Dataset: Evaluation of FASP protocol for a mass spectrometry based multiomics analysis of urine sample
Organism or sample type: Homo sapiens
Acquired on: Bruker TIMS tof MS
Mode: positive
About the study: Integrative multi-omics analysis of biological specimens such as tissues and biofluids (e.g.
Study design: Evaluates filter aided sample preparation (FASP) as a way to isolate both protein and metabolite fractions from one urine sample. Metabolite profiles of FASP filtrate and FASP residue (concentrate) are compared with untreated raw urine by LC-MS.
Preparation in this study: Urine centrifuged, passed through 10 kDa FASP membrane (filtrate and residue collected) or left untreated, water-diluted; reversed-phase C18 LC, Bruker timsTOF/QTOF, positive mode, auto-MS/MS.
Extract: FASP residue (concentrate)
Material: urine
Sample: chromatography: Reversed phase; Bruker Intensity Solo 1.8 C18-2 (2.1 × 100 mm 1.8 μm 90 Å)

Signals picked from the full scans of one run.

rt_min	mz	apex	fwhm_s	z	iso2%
0.05	307.259	1.1e4	0	1	-
0.05	442.868	4.9e3	5	-	-
0.05	746.887	2.6e3	3	-	-
0.05	678.900	2.5e3	3	-	-
0.05	279.228	6.4e3	1	1	-
0.05	359.218	5.7e3	2	1	-
0.05	777.120	5.7e3	1	1	-
0.05	349.307	5.3e3	1	1	-
0.05	913.095	5.1e3	1	1	-
0.05	505.172	4.9e3	1	1	-
0.05	441.296	4.1e3	1	1	-
0.05	319.187	3.3e3	1	-	-
0.05	321.275	3.3e3	1	-	-
0.05	569.451	3.2e3	1	1	-
0.05	821.992	3.0e3	1	-	-
0.05	361.234	2.8e3	1	-	-
0.05	389.265	2.7e3	2	1	-
0.05	610.913	2.6e3	4	-	-
0.05	981.082	2.6e3	1	1	-
0.05	250.177	2.5e3	1	-	-
0.05	507.328	2.4e3	2	1	-
0.05	305.244	2.3e3	1	-	-
0.05	1049.070	2.3e3	0	-	-
0.05	277.213	2.3e3	1	-	-
0.05	365.301	1.2e4	1	1	-
0.05	573.159	1.1e4	1	1	-
0.05	231.119	9.8e3	2	1	-
0.05	397.229	9.4e3	1	1	-
0.05	669.177	8.5e3	1	1	-
0.05	307.114	8.5e3	2	1	-
0.05	709.133	7.2e3	1	1	-
0.05	601.190	6.8e3	1	1	-
0.05	553.457	6.2e3	1	1	-
0.05	135.002	5.5e3	3	-	-
0.05	299.161	5.3e3	1	1	-
0.05	474.938	5.1e3	3	-	-
0.05	463.301	5.0e3	1	1	-
0.05	841.971	4.9e3	1	-	-
0.05	807.977	4.6e3	1	2	-
0.05	737.164	4.6e3	1	1	-
